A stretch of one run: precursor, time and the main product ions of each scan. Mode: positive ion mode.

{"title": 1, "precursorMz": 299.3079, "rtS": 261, "peak_list": [[97.104, 26], [98.102, 21], [103.075, 100], [105.067, 17], [107.086, 52], [109.101, 16], [117.089, 76], [120.968, 18], [124.913, 15], [125.096, 22], [129.021, 16], [131.109, 54], [135.115, 28], [149.131, 19], [186.899, 16], [224.071, 16], [232.931, 24], [280.123, 18]]}

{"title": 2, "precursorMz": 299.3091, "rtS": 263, "peak_list": [[91.055, 18], [97.101, 36], [103.077, 76], [107.085, 33], [117.093, 100], [118.093, 20], [125.107, 18], [129.920, 19], [131.107, 34], [136.118, 21], [137.134, 23], [139.112, 25], [140.069, 42], [160.898, 23], [177.918, 19], [177.951, 22], [191.183, 21], [219.912, 20]]}

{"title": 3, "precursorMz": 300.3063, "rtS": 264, "peak_list": [[103.075, 100], [107.085, 43], [108.091, 30], [109.100, 32], [115.013, 99], [117.091, 72], [122.105, 92], [124.121, 30], [136.902, 33], [146.860, 33], [154.941, 34], [155.897, 30], [163.152, 34], [165.069, 35], [170.974, 30], [176.890, 34], [185.928, 35], [240.938, 30]]}

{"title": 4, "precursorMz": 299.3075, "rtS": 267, "peak_list": [[92.056, 19], [97.065, 57], [97.101, 22], [103.074, 100], [104.078, 19], [107.085, 43], [109.100, 43], [111.079, 20], [117.091, 32], [132.109, 20], [136.938, 19], [139.111, 29], [140.069, 25], [153.124, 19], [159.136, 32], [189.043, 20], [214.918, 24], [258.931, 21]]}

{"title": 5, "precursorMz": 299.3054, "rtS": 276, "peak_list": [[91.053, 19], [95.046, 19], [103.074, 100], [107.086, 52], [109.101, 66], [117.090, 89], [118.095, 18], [121.101, 19], [131.107, 28], [133.102, 21], [135.119, 29], [149.136, 20], [149.959, 20], [157.017, 20], [163.111, 25], [163.149, 21], [196.860, 19], [222.899, 22]]}

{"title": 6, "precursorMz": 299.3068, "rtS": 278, "peak_list": [[93.070, 69], [96.088, 43], [97.099, 27], [103.076, 97], [107.085, 100], [109.101, 41], [111.083, 45], [115.075, 28], [125.095, 55], [129.075, 29], [131.112, 55], [140.068, 39], [145.120, 32], [164.132, 34], [187.911, 30], [195.895, 38], [229.219, 30], [262.933, 33]]}

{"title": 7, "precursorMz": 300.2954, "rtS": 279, "peak_list": [[91.053, 35], [93.069, 32], [95.084, 11], [97.065, 18], [97.107, 11], [103.075, 100], [107.085, 18], [109.101, 15], [117.090, 28], [121.099, 11], [131.107, 20], [135.081, 13], [153.127, 11], [163.150, 12], [163.915, 16], [183.036, 13], [231.936, 12], [257.079, 12]]}

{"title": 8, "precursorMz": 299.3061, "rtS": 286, "peak_list": [[97.103, 22], [103.074, 100], [107.084, 39], [109.097, 37], [113.094, 23], [117.091, 79], [122.019, 29], [125.099, 38], [135.117, 51], [145.121, 26], [152.004, 27], [155.862, 23], [163.036, 22], [189.090, 27], [202.874, 24], [225.015, 24], [235.900, 25], [250.930, 28]]}

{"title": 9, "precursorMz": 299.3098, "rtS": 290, "peak_list": [[91.054, 32], [93.071, 41], [95.085, 77], [103.076, 91], [107.087, 45], [109.102, 91], [111.079, 100], [111.115, 25], [117.090, 40], [121.103, 29], [131.108, 45], [153.128, 52], [164.933, 31], [177.068, 24], [181.832, 34], [196.857, 25], [281.314, 25], [285.046, 25]]}

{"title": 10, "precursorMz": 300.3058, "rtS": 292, "peak_list": [[95.084, 19], [97.101, 16], [102.026, 17], [103.074, 100], [104.079, 15], [105.070, 19], [109.101, 32], [111.114, 17], [117.090, 27], [135.115, 26], [140.896, 17], [149.132, 15], [156.874, 15], [163.053, 18], [170.051, 22], [189.936, 24], [190.945, 19], [219.080, 19]]}

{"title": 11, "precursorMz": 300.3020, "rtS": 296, "peak_list": [[91.055, 22], [95.088, 20], [103.075, 100], [104.079, 20], [107.085, 83], [109.102, 33], [111.085, 24], [115.075, 21], [117.090, 39], [129.023, 23], [129.058, 22], [131.105, 30], [135.116, 36], [145.122, 20], [156.101, 20], [169.155, 20], [170.942, 20], [195.175, 23]]}

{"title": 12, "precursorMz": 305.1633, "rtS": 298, "peak_list": [[111.889, 56], [135.077, 66], [142.998, 74], [149.975, 64], [162.877, 64], [174.900, 62], [192.959, 60], [194.069, 68], [198.878, 76], [198.944, 70], [199.881, 56], [202.893, 66], [208.879, 100], [224.893, 60], [225.857, 80], [227.082, 62], [235.872, 58], [245.891, 88]]}

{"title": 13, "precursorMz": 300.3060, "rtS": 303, "peak_list": [[94.072, 9], [97.101, 10], [98.973, 13], [103.075, 100], [107.084, 19], [109.100, 16], [115.007, 9], [117.090, 40], [120.960, 10], [125.096, 15], [135.119, 9], [139.996, 8], [149.132, 8], [183.023, 9], [215.908, 11], [218.941, 10], [242.963, 8], [253.840, 9]]}

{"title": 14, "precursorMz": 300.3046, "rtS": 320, "peak_list": [[91.051, 24], [97.064, 26], [97.101, 30], [103.076, 100], [109.102, 44], [117.091, 57], [121.100, 56], [132.109, 30], [135.117, 27], [139.110, 25], [146.989, 28], [149.949, 26], [156.913, 24], [164.151, 25], [179.001, 37], [186.831, 27], [220.893, 29], [246.128, 24]]}

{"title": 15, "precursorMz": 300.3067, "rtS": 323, "peak_list": [[93.069, 33], [97.065, 63], [97.100, 44], [103.074, 36], [107.086, 58], [109.100, 20], [113.064, 34], [117.090, 100], [117.933, 21], [118.091, 21], [121.100, 21], [133.098, 34], [135.119, 59], [152.942, 25], [194.943, 27], [206.884, 22], [225.111, 20], [247.248, 22]]}

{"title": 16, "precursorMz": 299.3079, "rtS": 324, "peak_list": [[95.083, 24], [97.063, 20], [97.102, 23], [100.992, 23], [103.076, 100], [107.084, 26], [109.100, 22], [117.092, 38], [121.099, 27], [124.116, 21], [136.990, 35], [159.138, 22], [176.899, 21], [215.043, 31], [232.937, 23], [242.948, 21], [262.857, 22], [279.869, 27]]}

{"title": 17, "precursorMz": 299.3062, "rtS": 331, "peak_list": [[91.050, 14], [95.087, 19], [96.089, 12], [97.064, 44], [103.075, 100], [104.077, 11], [107.083, 18], [109.103, 12], [117.090, 44], [118.095, 14], [121.102, 27], [125.093, 13], [134.943, 13], [145.122, 14], [149.130, 13], [158.926, 14], [163.143, 13], [182.117, 14]]}

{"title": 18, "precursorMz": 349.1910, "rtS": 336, "peak_list": [[101.950, 54], [128.984, 49], [131.999, 54], [154.939, 56], [168.857, 100], [180.981, 49], [193.894, 44], [227.882, 46], [233.077, 72], [237.037, 49], [248.910, 33], [253.920, 53], [265.063, 49], [268.900, 56], [279.869, 58], [293.180, 49], [310.948, 53], [340.767, 35]]}

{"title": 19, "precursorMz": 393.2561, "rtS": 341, "peak_list": [[125.030, 69], [140.069, 63], [149.021, 100], [163.148, 61], [174.896, 67], [189.020, 53], [227.034, 71], [240.923, 76], [242.822, 59], [248.803, 55], [256.820, 53], [261.813, 96], [265.946, 63], [268.946, 55], [281.141, 92], [281.874, 65], [310.153, 65], [349.355, 69]]}

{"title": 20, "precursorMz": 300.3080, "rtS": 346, "peak_list": [[89.062, 17], [95.083, 24], [103.075, 100], [107.084, 29], [109.102, 29], [113.058, 17], [117.088, 14], [121.099, 12], [131.105, 14], [149.131, 16], [154.931, 14], [185.006, 21], [198.913, 13], [209.916, 16], [223.000, 14], [243.111, 17], [255.020, 20], [267.075, 13]]}

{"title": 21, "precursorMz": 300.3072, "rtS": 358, "peak_list": [[91.053, 22], [95.084, 50], [101.059, 21], [103.075, 100], [109.098, 19], [111.082, 38], [117.091, 18], [121.103, 29], [125.098, 17], [126.877, 15], [137.056, 16], [138.925, 18], [173.869, 18], [201.186, 19], [205.198, 18], [238.996, 20], [240.923, 19], [242.124, 16]]}

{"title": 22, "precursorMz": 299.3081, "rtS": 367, "peak_list": [[95.086, 46], [97.067, 25], [103.075, 100], [104.077, 16], [109.101, 26], [117.092, 65], [121.099, 23], [122.102, 14], [123.061, 14], [131.047, 13], [131.106, 22], [136.118, 14], [145.119, 14], [149.130, 20], [186.830, 12], [191.180, 14], [202.929, 15], [236.882, 16]]}

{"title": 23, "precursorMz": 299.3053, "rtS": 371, "peak_list": [[93.071, 37], [97.099, 43], [103.075, 100], [107.086, 56], [110.104, 28], [117.091, 99], [125.097, 38], [146.061, 29], [156.889, 31], [161.084, 80], [162.091, 28], [178.082, 26], [179.089, 28], [195.079, 35], [239.071, 38], [239.103, 33], [241.097, 28], [281.120, 32]]}

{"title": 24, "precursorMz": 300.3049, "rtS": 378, "peak_list": [[83.002, 31], [95.085, 24], [97.103, 42], [103.076, 100], [104.088, 34], [107.086, 23], [109.102, 29], [111.080, 33], [111.117, 27], [117.091, 86], [118.093, 27], [121.030, 27], [121.101, 38], [127.115, 25], [131.109, 32], [169.898, 25], [176.932, 25], [262.103, 26]]}

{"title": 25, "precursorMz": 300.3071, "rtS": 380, "peak_list": [[95.085, 100], [97.061, 18], [103.078, 40], [108.089, 28], [111.115, 27], [117.089, 31], [121.101, 28], [125.094, 19], [129.129, 20], [135.116, 26], [149.132, 23], [159.138, 32], [162.906, 20], [166.945, 29], [179.180, 19], [187.064, 18], [203.081, 21], [212.872, 18]]}

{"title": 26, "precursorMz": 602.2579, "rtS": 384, "peak_list": [[229.086, 23], [247.096, 98], [248.101, 36], [261.112, 32], [279.122, 33], [281.120, 19], [309.110, 55], [319.095, 20], [327.121, 34], [337.104, 17], [355.119, 40], [373.128, 78], [387.143, 18], [391.137, 34], [405.155, 100], [406.157, 19], [423.163, 27], [424.165, 30]]}

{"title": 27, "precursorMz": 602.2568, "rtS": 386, "peak_list": [[201.090, 24], [247.097, 100], [259.094, 19], [260.098, 16], [261.111, 35], [299.127, 18], [309.107, 41], [327.123, 37], [337.101, 15], [341.138, 22], [345.134, 23], [355.113, 22], [373.131, 48], [387.144, 52], [405.154, 59], [406.161, 22], [423.164, 29], [423.809, 17]]}

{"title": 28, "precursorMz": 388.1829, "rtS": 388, "peak_list": [[105.072, 17], [107.049, 13], [129.054, 25], [131.048, 18], [132.056, 21], [137.059, 15], [146.072, 16], [149.024, 20], [192.079, 100], [204.130, 17], [241.083, 14], [279.153, 21], [291.097, 14], [295.097, 18], [321.109, 15], [323.883, 14], [382.765, 15], [388.177, 24]]}

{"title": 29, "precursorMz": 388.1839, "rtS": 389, "peak_list": [[115.058, 27], [130.056, 19], [131.048, 24], [134.055, 18], [149.023, 26], [156.093, 18], [161.059, 27], [163.075, 19], [164.045, 19], [167.069, 21], [178.092, 18], [191.071, 33], [192.077, 100], [207.116, 17], [208.071, 24], [272.982, 17], [275.940, 18], [291.837, 20]]}

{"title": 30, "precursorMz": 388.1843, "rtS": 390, "peak_list": [[98.982, 28], [101.059, 42], [111.042, 46], [129.054, 27], [130.038, 47], [132.054, 30], [132.091, 29], [149.025, 53], [161.059, 36], [177.059, 35], [191.069, 33], [192.077, 100], [211.914, 32], [282.979, 29], [321.111, 47], [327.137, 33], [339.118, 28], [345.259, 29]]}

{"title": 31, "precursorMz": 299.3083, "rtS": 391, "peak_list": [[97.102, 17], [103.075, 100], [107.087, 45], [117.093, 84], [121.103, 19], [125.095, 19], [131.001, 20], [136.920, 17], [139.005, 18], [139.115, 18], [149.136, 25], [159.010, 18], [167.141, 19], [173.026, 23], [186.898, 20], [187.101, 19], [195.008, 23], [201.012, 21]]}

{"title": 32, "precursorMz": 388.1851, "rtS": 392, "peak_list": [[131.048, 84], [132.058, 17], [133.065, 19], [145.064, 44], [149.031, 27], [149.060, 29], [151.075, 24], [160.051, 44], [161.058, 28], [163.076, 38], [167.074, 34], [180.076, 29], [191.067, 80], [192.076, 100], [193.082, 38], [251.099, 17], [297.146, 24], [321.110, 21]]}

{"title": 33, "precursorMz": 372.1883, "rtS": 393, "peak_list": [[115.957, 7], [129.054, 10], [133.029, 7], [161.132, 10], [190.077, 11], [206.117, 100], [207.119, 8], [209.139, 15], [212.896, 9], [221.063, 7], [246.070, 7], [258.986, 7], [283.122, 8], [288.860, 9], [313.202, 11], [341.166, 9], [351.902, 9], [360.243, 7]]}

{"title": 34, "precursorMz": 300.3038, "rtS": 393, "peak_list": [[97.064, 18], [103.076, 100], [108.088, 19], [111.084, 24], [115.075, 18], [115.112, 17], [123.115, 18], [128.983, 21], [131.109, 23], [143.881, 19], [152.921, 20], [163.148, 31], [191.119, 26], [194.938, 23], [224.885, 25], [225.910, 18], [228.921, 30], [229.913, 21]]}

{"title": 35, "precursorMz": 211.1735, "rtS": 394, "peak_list": [[91.955, 18], [95.972, 33], [96.937, 21], [96.962, 100], [97.973, 20], [100.932, 39], [105.072, 29], [113.965, 18], [114.971, 23], [118.069, 20], [124.962, 29], [126.970, 32], [128.904, 34], [128.947, 51], [129.069, 22], [156.092, 19], [172.985, 20], [192.889, 18]]}

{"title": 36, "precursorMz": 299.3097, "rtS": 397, "peak_list": [[95.098, 19], [97.067, 18], [103.075, 100], [104.079, 24], [112.121, 15], [116.943, 16], [117.091, 54], [121.064, 16], [121.103, 26], [125.096, 26], [131.107, 34], [150.137, 17], [155.039, 20], [158.927, 32], [202.956, 21], [248.855, 16], [253.070, 16], [283.100, 19]]}

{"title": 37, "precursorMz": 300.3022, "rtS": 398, "peak_list": [[95.085, 76], [101.059, 22], [103.075, 100], [108.087, 19], [109.094, 14], [117.092, 54], [121.102, 40], [123.115, 16], [125.097, 38], [131.107, 22], [135.116, 21], [140.065, 24], [145.122, 24], [151.037, 17], [175.925, 18], [183.031, 16], [197.929, 17], [198.856, 16]]}

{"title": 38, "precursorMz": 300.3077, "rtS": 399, "peak_list": [[95.086, 24], [97.064, 24], [101.061, 31], [103.075, 100], [107.085, 47], [109.104, 31], [117.091, 85], [121.030, 30], [131.975, 40], [139.111, 48], [148.938, 34], [149.131, 43], [154.077, 31], [159.143, 33], [203.086, 32], [238.863, 25], [261.908, 25], [296.901, 25]]}

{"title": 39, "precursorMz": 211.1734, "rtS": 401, "peak_list": [[90.900, 40], [91.054, 58], [93.068, 32], [96.961, 100], [97.962, 39], [100.932, 53], [105.069, 64], [105.935, 39], [107.083, 66], [109.099, 30], [113.962, 46], [114.970, 28], [118.918, 30], [128.950, 77], [131.930, 30], [133.100, 29], [135.116, 42], [140.959, 30]]}

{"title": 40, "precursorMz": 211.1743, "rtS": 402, "peak_list": [[90.903, 61], [96.962, 100], [98.935, 27], [100.932, 59], [101.940, 27], [103.053, 33], [105.934, 66], [106.953, 43], [111.110, 27], [126.958, 28], [128.950, 60], [130.985, 25], [135.115, 27], [148.960, 38], [152.963, 33], [176.986, 34], [178.925, 26], [185.931, 29]]}

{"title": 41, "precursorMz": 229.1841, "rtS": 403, "peak_list": [[95.085, 20], [107.085, 100], [108.960, 34], [109.063, 31], [117.072, 34], [118.968, 24], [119.085, 76], [121.099, 26], [133.100, 74], [135.118, 36], [140.983, 22], [163.149, 29], [165.065, 34], [169.932, 24], [171.055, 22], [186.930, 29], [199.851, 26], [212.885, 27]]}

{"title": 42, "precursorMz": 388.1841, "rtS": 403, "peak_list": [[114.049, 14], [131.049, 24], [132.056, 53], [149.023, 31], [161.058, 11], [163.075, 27], [180.074, 16], [191.069, 53], [192.077, 100], [193.084, 18], [199.074, 15], [263.067, 12], [321.113, 20], [322.113, 13], [327.121, 11], [338.140, 27], [353.138, 14], [388.178, 13]]}

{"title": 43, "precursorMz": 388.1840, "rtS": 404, "peak_list": [[107.046, 10], [131.049, 24], [132.057, 32], [161.062, 13], [162.067, 8], [167.071, 8], [177.052, 22], [179.069, 9], [191.071, 24], [192.079, 100], [193.080, 17], [262.088, 8], [275.104, 8], [278.090, 15], [279.094, 10], [321.113, 10], [338.138, 17], [353.137, 14]]}

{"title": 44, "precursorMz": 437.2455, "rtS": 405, "peak_list": [[140.068, 86], [187.916, 69], [196.923, 90], [226.835, 81], [235.086, 90], [235.866, 69], [241.072, 90], [243.099, 79], [249.040, 86], [252.097, 88], [300.986, 100], [314.799, 74], [331.223, 83], [334.788, 74], [346.927, 71], [368.810, 71], [371.181, 71], [421.117, 71]]}

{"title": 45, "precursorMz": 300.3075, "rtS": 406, "peak_list": [[93.070, 46], [95.013, 19], [95.086, 39], [97.064, 31], [103.076, 100], [108.086, 22], [109.102, 57], [117.091, 62], [121.101, 23], [123.114, 28], [131.106, 20], [132.957, 20], [135.116, 18], [139.112, 36], [145.016, 19], [148.975, 18], [166.943, 18], [167.152, 18]]}

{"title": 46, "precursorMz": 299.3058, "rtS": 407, "peak_list": [[97.102, 25], [103.075, 100], [107.085, 27], [115.110, 19], [117.091, 100], [118.095, 21], [121.102, 64], [125.095, 33], [131.104, 63], [135.119, 70], [136.121, 18], [143.985, 16], [145.015, 16], [153.125, 21], [188.948, 19], [209.871, 18], [242.924, 17], [262.859, 16]]}

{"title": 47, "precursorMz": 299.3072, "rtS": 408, "peak_list": [[95.084, 44], [97.064, 50], [97.103, 30], [103.054, 29], [103.075, 100], [107.083, 43], [109.099, 23], [111.010, 25], [111.079, 31], [112.082, 22], [121.102, 39], [127.009, 23], [135.116, 38], [137.132, 28], [145.128, 28], [149.133, 51], [204.837, 25], [211.060, 24]]}

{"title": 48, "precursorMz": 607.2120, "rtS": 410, "peak_list": [[179.969, 71], [261.917, 67], [329.190, 63], [336.954, 86], [343.921, 65], [351.016, 92], [356.890, 80], [380.926, 63], [386.910, 94], [400.923, 65], [410.872, 76], [418.036, 65], [434.842, 65], [452.916, 100], [496.815, 80], [504.809, 71], [521.126, 86], [535.988, 94]]}

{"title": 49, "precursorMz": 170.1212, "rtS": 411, "peak_list": [[90.903, 100], [90.979, 42], [96.018, 31], [96.961, 18], [97.986, 25], [99.927, 30], [103.052, 31], [105.074, 36], [105.934, 26], [111.042, 20], [114.971, 28], [123.042, 27], [124.111, 30], [128.953, 18], [132.962, 29], [136.998, 20], [157.029, 21]]}

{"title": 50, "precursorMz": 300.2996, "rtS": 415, "peak_list": [[91.054, 46], [95.086, 53], [97.064, 27], [103.074, 55], [104.082, 24], [105.070, 44], [107.085, 100], [111.117, 69], [121.100, 39], [131.107, 24], [139.989, 24], [145.122, 58], [150.899, 25], [155.004, 25], [158.924, 24], [185.007, 30], [191.065, 30], [227.046, 29]]}

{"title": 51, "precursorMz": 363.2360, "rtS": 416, "peak_list": [[105.032, 23], [131.084, 21], [151.975, 23], [185.113, 29], [187.135, 32], [188.866, 24], [215.096, 22], [245.131, 22], [258.150, 22], [259.152, 21], [274.176, 51], [290.176, 100], [291.176, 38], [302.177, 22], [304.906, 22], [320.189, 54], [328.192, 96], [329.196, 59]]}

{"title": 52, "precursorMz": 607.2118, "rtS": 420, "peak_list": [[133.981, 51], [240.043, 48], [270.861, 52], [297.948, 60], [302.880, 60], [303.126, 59], [318.826, 52], [333.935, 51], [345.090, 71], [345.140, 54], [377.050, 60], [393.307, 52], [396.810, 68], [413.782, 52], [436.896, 52], [445.144, 100], [445.773, 54], [461.121, 52]]}

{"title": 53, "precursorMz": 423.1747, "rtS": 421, "peak_list": [[121.064, 41], [128.062, 43], [171.080, 43], [173.096, 82], [193.098, 50], [201.092, 53], [225.092, 46], [229.086, 37], [239.104, 68], [263.108, 53], [265.121, 62], [273.092, 50], [281.119, 56], [291.101, 100], [327.119, 37], [328.128, 43], [355.123, 40], [373.131, 42]]}

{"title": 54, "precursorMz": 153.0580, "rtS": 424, "peak_list": [[96.079, 34], [104.899, 12], [109.028, 41], [110.037, 100], [111.038, 10], [123.996, 10], [124.113, 22], [124.149, 7], [125.108, 38], [134.991, 24]]}

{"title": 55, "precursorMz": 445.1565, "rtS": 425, "peak_list": [[147.117, 38], [178.927, 33], [205.048, 54], [210.029, 32], [222.103, 34], [253.115, 55], [262.923, 42], [265.867, 32], [271.845, 33], [275.013, 41], [306.053, 49], [316.896, 35], [336.307, 37], [336.882, 35], [339.060, 42], [363.094, 33], [417.232, 37], [426.015, 100]]}

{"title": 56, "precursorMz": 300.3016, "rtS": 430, "peak_list": [[93.070, 54], [95.084, 26], [97.101, 23], [103.075, 100], [109.105, 31], [109.872, 28], [117.090, 50], [118.091, 27], [121.101, 71], [125.096, 36], [134.947, 24], [135.116, 92], [139.112, 58], [142.870, 24], [160.918, 26], [163.147, 23], [180.868, 30], [238.915, 24]]}

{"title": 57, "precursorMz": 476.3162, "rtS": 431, "peak_list": [[129.906, 23], [130.057, 32], [133.085, 100], [135.090, 25], [174.016, 30], [177.116, 28], [257.020, 27], [277.932, 32], [284.835, 25], [340.765, 22], [342.839, 23], [356.736, 23], [368.809, 32], [370.776, 23], [370.859, 24], [378.727, 23], [416.026, 23], [471.134, 32]]}

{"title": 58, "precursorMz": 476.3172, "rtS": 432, "peak_list": [[133.083, 78], [233.095, 59], [235.803, 65], [238.093, 56], [247.045, 72], [265.029, 59], [270.908, 61], [277.175, 57], [282.920, 72], [304.831, 74], [320.891, 72], [331.830, 57], [338.994, 100], [360.808, 59], [402.015, 72], [404.990, 65], [422.682, 65], [453.732, 70]]}

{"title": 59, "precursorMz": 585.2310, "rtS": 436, "peak_list": [[157.102, 59], [196.980, 25], [197.095, 38], [205.064, 30], [205.086, 26], [229.086, 33], [230.126, 27], [239.103, 26], [247.094, 46], [247.117, 25], [255.100, 33], [265.084, 33], [295.922, 25], [355.119, 100], [356.124, 45], [373.126, 36], [392.245, 29], [405.154, 29]]}

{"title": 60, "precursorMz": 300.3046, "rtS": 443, "peak_list": [[95.084, 30], [102.073, 33], [103.074, 79], [111.081, 50], [115.961, 32], [117.091, 100], [131.105, 58], [135.117, 56], [139.114, 26], [150.008, 24], [159.136, 25], [192.183, 30], [192.927, 36], [213.866, 32], [214.961, 24], [222.967, 25], [226.920, 26], [236.096, 25]]}

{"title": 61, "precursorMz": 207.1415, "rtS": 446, "peak_list": [[92.965, 19], [93.070, 23], [95.084, 100], [102.047, 19], [104.062, 29], [105.068, 69], [109.064, 20], [118.077, 20], [118.944, 22], [120.092, 25], [128.062, 32], [130.079, 19], [131.051, 24], [134.037, 19], [135.119, 22], [146.995, 24], [152.077, 28], [160.940, 20]]}

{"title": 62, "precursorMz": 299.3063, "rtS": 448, "peak_list": [[95.084, 14], [97.103, 13], [103.075, 100], [105.068, 13], [107.084, 27], [109.100, 21], [117.090, 15], [121.101, 38], [131.105, 20], [135.116, 42], [148.954, 13], [149.133, 21], [156.891, 20], [167.930, 14], [185.024, 12], [193.066, 13], [203.893, 14], [277.904, 12]]}

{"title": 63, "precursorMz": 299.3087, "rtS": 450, "peak_list": [[93.068, 42], [95.085, 94], [97.064, 38], [103.074, 64], [107.084, 73], [111.080, 84], [111.116, 31], [117.090, 100], [121.103, 99], [132.111, 27], [133.064, 30], [135.117, 33], [137.133, 29], [143.880, 28], [173.150, 42], [189.181, 35], [195.174, 36], [225.907, 36]]}

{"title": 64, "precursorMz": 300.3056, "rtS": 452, "peak_list": [[93.070, 45], [95.084, 33], [96.090, 23], [97.063, 47], [97.098, 19], [99.968, 18], [103.075, 100], [104.078, 30], [107.086, 22], [109.099, 20], [111.079, 24], [117.093, 67], [121.102, 24], [131.108, 30], [135.117, 24], [151.981, 22], [194.869, 19], [212.919, 23]]}

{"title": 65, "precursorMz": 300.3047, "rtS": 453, "peak_list": [[93.069, 35], [95.086, 42], [97.100, 18], [100.085, 18], [103.075, 100], [107.087, 32], [109.012, 21], [115.077, 18], [117.091, 71], [125.096, 30], [131.106, 32], [139.120, 20], [144.928, 19], [164.094, 20], [187.182, 19], [200.925, 23], [248.947, 19], [257.091, 20]]}

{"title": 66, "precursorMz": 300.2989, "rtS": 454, "peak_list": [[89.062, 29], [91.053, 36], [95.048, 34], [95.086, 100], [103.075, 97], [107.085, 54], [125.097, 32], [128.941, 30], [135.117, 30], [136.121, 43], [142.942, 32], [147.032, 31], [168.042, 34], [168.916, 39], [220.880, 33], [230.929, 34], [239.925, 32], [243.090, 28]]}

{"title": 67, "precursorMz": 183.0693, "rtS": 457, "peak_list": [[90.046, 23], [94.040, 27], [95.050, 22], [97.030, 16], [97.969, 91], [98.963, 17], [100.972, 33], [105.070, 26], [108.021, 20], [108.976, 17], [114.951, 16], [116.971, 26], [125.025, 100], [134.992, 21], [140.046, 29], [141.049, 17], [145.969, 22], [146.102, 19]]}

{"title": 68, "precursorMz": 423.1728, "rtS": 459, "peak_list": [[141.069, 39], [142.076, 34], [145.100, 52], [156.094, 34], [157.100, 37], [170.110, 39], [183.080, 43], [201.091, 62], [219.105, 38], [225.088, 42], [229.087, 39], [229.124, 55], [233.117, 35], [235.112, 39], [263.109, 62], [265.118, 42], [273.089, 42], [309.110, 100]]}

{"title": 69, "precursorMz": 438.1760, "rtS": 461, "peak_list": [[132.991, 36], [144.065, 33], [168.875, 32], [188.960, 36], [199.178, 36], [200.080, 80], [219.917, 35], [229.084, 88], [230.088, 46], [251.042, 33], [264.892, 32], [274.976, 31], [286.883, 33], [301.804, 32], [306.851, 32], [420.155, 100], [421.154, 32], [426.009, 51]]}

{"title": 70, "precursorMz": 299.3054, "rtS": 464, "peak_list": [[95.087, 43], [103.076, 100], [107.085, 79], [109.099, 25], [111.080, 23], [111.117, 23], [112.061, 40], [119.045, 23], [121.103, 48], [127.966, 28], [131.106, 92], [135.116, 39], [149.132, 27], [172.929, 30], [176.921, 25], [194.075, 36], [201.071, 25], [230.947, 30]]}

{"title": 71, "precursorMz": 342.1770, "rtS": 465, "peak_list": [[91.055, 4], [96.087, 7], [117.091, 6], [135.117, 6], [145.121, 5], [148.075, 5], [164.929, 4], [165.166, 5], [177.079, 23], [192.103, 100], [193.107, 8], [199.857, 5], [213.005, 4], [236.899, 4], [244.123, 4], [299.295, 10], [300.297, 9], [324.834, 6]]}

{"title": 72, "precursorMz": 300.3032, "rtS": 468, "peak_list": [[91.054, 11], [93.068, 10], [95.086, 37], [97.064, 17], [99.080, 12], [103.075, 100], [104.082, 10], [107.086, 17], [109.101, 14], [111.079, 14], [121.100, 18], [123.118, 11], [131.101, 11], [134.979, 13], [140.068, 14], [169.015, 12], [172.860, 11], [190.878, 10]]}

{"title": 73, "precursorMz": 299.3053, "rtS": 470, "peak_list": [[93.068, 11], [95.087, 16], [97.064, 11], [103.076, 100], [105.031, 16], [107.086, 44], [109.102, 31], [109.977, 10], [111.082, 12], [117.090, 51], [129.091, 12], [131.108, 15], [145.124, 12], [151.025, 12], [187.002, 11], [202.878, 14], [202.922, 13], [229.216, 11]]}

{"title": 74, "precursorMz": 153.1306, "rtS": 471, "peak_list": [[91.054, 100], [92.056, 23], [92.901, 12], [93.069, 15], [95.088, 15], [103.054, 23], [104.057, 14], [105.070, 77], [106.072, 15], [107.088, 28], [109.064, 14], [109.101, 29], [111.090, 21], [115.052, 12], [119.085, 20], [122.097, 12], [125.108, 17], [136.939, 13]]}

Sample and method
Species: Tinospora crispa
Instrument: maXis
Run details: method: maXis QTOF, LC-MS/MS; material: stem extract
Dataset: Tinospora crispa stem
Accession: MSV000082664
